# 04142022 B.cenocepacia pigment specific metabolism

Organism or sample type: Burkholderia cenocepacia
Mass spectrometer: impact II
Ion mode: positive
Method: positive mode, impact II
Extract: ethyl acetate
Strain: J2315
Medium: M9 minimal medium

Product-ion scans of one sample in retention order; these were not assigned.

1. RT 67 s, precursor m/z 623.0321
623.031 999
540.007 742
393.971 380
475.993 344
477.991 324
558.017 278
455.988 263
413.975 254
331.953 254
351.960 170
289.943 161
415.972 160
373.964 102
125.991 97
329.958 95
290.927 95
269.936 92
291.940 84
311.948 78
267.940 75

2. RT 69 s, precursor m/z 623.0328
623.031 999
540.006 809
477.989 457
393.971 417
475.995 369
331.955 316
558.016 305
455.990 252
415.971 209
413.977 207
289.944 207
125.992 168
269.936 156
351.960 136
290.927 127
457.984 118
287.948 108
245.937 98
274.934 95
291.939 92
541.009 91
311.948 90

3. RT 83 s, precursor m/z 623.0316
623.031 999
540.005 722
477.989 397
393.973 305
558.017 255
331.954 218
413.977 204
415.972 199
475.994 192
351.960 183
455.985 173
289.942 153
269.938 126
541.009 105
287.947 94
125.991 88
457.982 83
333.950 83
290.927 78
353.955 75

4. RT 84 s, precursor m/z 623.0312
623.031 999
540.007 828
393.971 399
477.988 394
475.994 272
413.976 266
455.989 228
331.953 228
558.016 221
415.972 164
351.961 159
289.945 115
290.925 104
457.985 98
269.937 98
329.957 89
353.955 86
125.991 80
274.931 76
411.980 68
371.967 64
349.964 63

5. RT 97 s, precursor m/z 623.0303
623.031 999
540.007 774
393.971 394
558.019 357
477.990 336
475.993 323
455.988 279
415.973 242
413.977 217
331.953 211
351.960 190
289.942 142
125.991 121
541.005 100
291.937 96
269.938 95
373.963 88
287.947 85
290.926 76
391.974 76
245.936 70
353.956 67

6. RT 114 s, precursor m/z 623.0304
623.031 999
540.006 763
477.990 409
393.970 362
475.995 278
455.988 272
558.016 238
413.977 234
331.954 218
415.973 191
289.944 152
351.963 146
291.939 114
290.927 108
287.947 106
269.938 104
125.991 102
329.959 98
352.944 82
309.951 81

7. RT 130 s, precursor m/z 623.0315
623.032 999
540.006 806
393.972 500
477.990 464
475.994 390
455.988 366
331.954 362
558.017 351
413.978 308
415.974 263
351.961 224
289.944 184
125.991 157
269.937 152
290.928 142
291.939 134
541.010 124
329.957 105
333.949 103
168.003 101
395.966 96
353.954 95
287.948 95
457.981 93
274.931 93
352.945 91
292.924 90
186.963 88
245.937 84
311.947 81
248.980 81
267.941 81
309.950 74
391.973 67
204.974 66
212.916 61

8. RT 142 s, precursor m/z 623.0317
623.032 999
540.006 842
393.972 419
477.989 401
475.993 293
455.987 279
558.017 262
413.977 254
331.954 244
351.960 235
415.971 227
289.942 145
125.992 140
353.957 118
269.937 118
541.013 112
333.950 111
457.985 104
291.940 103
274.932 101
395.966 95
245.936 92
371.968 88
373.964 88
290.927 83
287.948 81
309.952 75
267.940 70

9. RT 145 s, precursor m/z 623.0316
623.033 999
540.006 829
393.971 437
477.989 400
475.993 367
331.954 318
558.019 310
455.987 288
413.977 257
351.961 228
415.974 227
269.937 166
289.944 156
125.991 123
353.958 120
291.938 119
457.985 110
290.927 106
541.008 105
311.946 94
309.951 93
274.932 92
186.963 86
287.947 83
329.955 82
395.965 79
373.966 75

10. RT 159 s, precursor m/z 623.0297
623.031 999
540.008 786
477.989 436
393.969 352
455.987 297
475.994 276
558.018 273
331.954 268
413.977 247
415.973 186
351.959 153
289.943 147
269.938 133
290.928 132
125.991 130
291.940 125
329.957 125
311.946 101
541.009 101
373.969 95
457.986 91
395.965 84
204.974 68

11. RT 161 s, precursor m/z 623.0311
623.031 999
540.006 784
393.971 425
477.988 405
475.994 319
455.988 253
413.977 235
558.016 224
331.954 223
351.960 197
415.973 192
290.928 189
289.944 163
269.938 120
333.949 115
353.955 109
541.012 108
291.938 106
457.984 96
125.991 95
329.957 88
292.922 72
309.951 70

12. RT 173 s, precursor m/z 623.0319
623.033 999
540.005 693
477.988 417
393.970 375
475.994 295
558.016 270
331.954 243
413.977 239
455.988 195
351.961 182
415.973 151
125.991 136
289.945 135
269.937 112
541.009 105
291.940 102
287.947 100
353.957 96
290.927 86
329.958 80
373.962 80
457.984 79
395.966 78
349.966 75

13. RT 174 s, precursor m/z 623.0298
623.030 999
540.006 697
393.971 447
477.990 359
413.976 287
331.953 269
475.995 258
455.987 215
558.018 208
289.942 196
415.974 165
351.961 152
290.926 115
541.012 106
329.957 103
125.991 101
269.937 98
291.938 98
311.951 95
457.983 93
292.924 92
267.941 82
373.964 81
411.979 75
274.931 67

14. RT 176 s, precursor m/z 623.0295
623.032 999
540.007 715
477.988 419
393.971 387
558.017 299
475.993 276
415.972 261
413.977 257
331.954 245
351.961 216
455.986 208
289.945 199
290.929 141
125.992 119
269.937 107
457.981 100
333.949 100
287.947 93

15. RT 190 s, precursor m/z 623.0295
623.031 999
540.007 795
477.990 469
393.971 392
558.017 325
455.986 296
331.953 265
475.993 256
415.971 220
351.961 211
289.944 185
413.981 172
333.950 112
269.937 103
353.957 100
125.991 96
274.932 95
311.947 93
287.946 92
329.959 91

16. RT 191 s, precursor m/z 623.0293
623.031 999
540.007 645
477.990 387
393.971 353
475.996 239
455.986 229
558.018 216
331.954 201
289.943 180
413.981 176
415.974 172
351.960 120
125.991 110
291.938 105
352.942 92
269.937 88
373.965 81
287.947 79

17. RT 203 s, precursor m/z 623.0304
623.031 999
540.009 760
477.989 379
393.970 366
558.017 345
475.993 324
455.988 273
331.954 272
413.976 250
289.943 183
415.973 167
351.961 161
287.947 133
125.992 133
290.927 124
353.956 124
269.936 122
311.948 120
291.939 119
309.951 104
267.941 97
245.937 93
274.932 85

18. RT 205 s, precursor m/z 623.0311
623.031 999
540.006 921
393.970 480
477.989 456
331.954 323
475.995 312
455.987 291
558.017 277
413.976 255
415.972 217
289.941 166
351.959 153
353.955 116
457.983 116
329.958 106
125.992 92
311.947 88
269.936 88
333.947 79
287.948 78
267.939 75

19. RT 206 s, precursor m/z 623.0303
623.032 999
540.006 724
393.971 407
477.990 371
475.993 342
413.977 280
558.017 251
331.955 244
455.988 241
415.971 218
125.992 129
289.943 129
269.936 128
353.954 116
351.964 109
290.928 105
333.950 92
287.947 88
274.933 84
186.962 70

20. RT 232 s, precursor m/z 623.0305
623.032 999
540.006 774
393.971 458
477.989 428
475.994 274
558.018 270
413.975 262
331.954 251
455.989 215
351.958 197
415.973 188
289.945 162
329.960 119
269.936 117
125.993 114
333.950 98
287.947 95
352.946 92
248.979 84

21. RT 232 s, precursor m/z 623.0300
623.032 999
540.006 774
393.970 505
477.989 407
331.953 313
475.994 304
558.016 283
455.988 235
351.959 227
289.944 202
413.975 196
415.972 178
125.991 154
291.937 139
290.928 116
329.956 115
269.934 113
333.948 110
457.986 100
287.947 93

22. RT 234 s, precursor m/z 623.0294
623.032 999
540.006 661
477.990 430
558.018 328
393.972 310
331.953 262
475.994 262
455.990 244
415.973 206
413.977 164
351.959 128
373.964 117
289.943 113
269.937 113
329.960 103
309.952 97

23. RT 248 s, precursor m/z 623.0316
623.031 999
540.005 675
477.991 368
393.970 302
558.016 265
413.975 246
455.988 235
475.993 233
415.971 205
331.954 193
289.943 176
351.961 155
290.926 110
291.937 102
125.991 89
395.965 83

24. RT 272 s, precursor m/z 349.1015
349.102 999
139.084 231
347.106 56
196.093 53

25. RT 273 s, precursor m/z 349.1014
349.103 999
139.084 232
347.108 71
196.095 43
140.084 37
96.055 27

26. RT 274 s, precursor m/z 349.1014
349.102 999
139.084 176
347.107 68
140.084 54
196.094 43
122.058 28
96.054 27

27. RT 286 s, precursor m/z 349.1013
349.103 999
139.084 134
347.105 74
196.094 45

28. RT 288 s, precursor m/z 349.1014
349.102 999
139.083 168
347.106 72
196.094 30

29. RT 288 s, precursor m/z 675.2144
349.102 999
350.104 236
351.100 113
347.106 90
139.084 31
348.109 25

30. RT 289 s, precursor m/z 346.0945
139.083 999
346.095 753
196.094 324

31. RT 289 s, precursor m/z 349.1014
349.102 999
139.084 130
347.105 77
196.095 40

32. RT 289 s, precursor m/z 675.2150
349.102 999
350.104 231
351.101 106
347.106 92
139.083 30
348.108 29

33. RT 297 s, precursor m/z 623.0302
623.034 999
540.008 696
393.973 392
477.991 357
475.993 306
455.989 271
558.014 269
413.977 257
331.954 212
289.944 174
415.972 143
287.949 121
351.960 109
373.965 96
125.991 90

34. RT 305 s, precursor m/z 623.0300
623.033 999
540.006 724
393.971 390
477.989 325
331.954 248
455.988 245
475.995 228
413.975 224
558.015 224
351.958 173
415.971 170
289.942 144
333.948 109
125.991 108
269.936 108
287.947 107

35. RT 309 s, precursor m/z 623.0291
623.032 999
540.007 711
477.990 374
393.970 312
455.987 243
558.017 237
331.954 235
413.979 234
475.993 204
415.973 196
351.961 148
269.938 124
125.991 122

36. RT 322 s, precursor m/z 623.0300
623.032 999
540.006 776
393.973 351
477.989 324
558.018 303
475.994 277
455.989 262
413.976 223
331.955 216
351.961 209
289.943 188
415.974 152
125.991 126
353.954 122
269.936 118
290.926 106
333.947 102

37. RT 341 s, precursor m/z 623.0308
623.031 999
540.006 670
393.969 344
477.990 343
475.994 279
558.018 263
455.989 254
415.970 230
331.955 224
289.942 193
351.961 154
413.976 143
287.947 105
269.936 105

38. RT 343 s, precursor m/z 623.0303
623.031 999
540.007 780
393.970 413
477.988 392
331.953 323
558.016 299
475.995 288
455.988 273
413.979 249
351.962 191
415.971 172
289.942 156
353.955 154
125.992 154
290.926 111

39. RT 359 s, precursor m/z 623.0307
623.031 999
540.006 673
477.989 407
393.972 339
475.995 276
558.018 251
455.987 214
331.953 204
413.975 199
351.959 175
415.972 145
541.007 114
290.924 107
289.943 99

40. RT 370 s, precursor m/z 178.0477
162.017 999
178.048 825
163.024 413
143.073 235
117.057 110
176.052 62
91.054 55
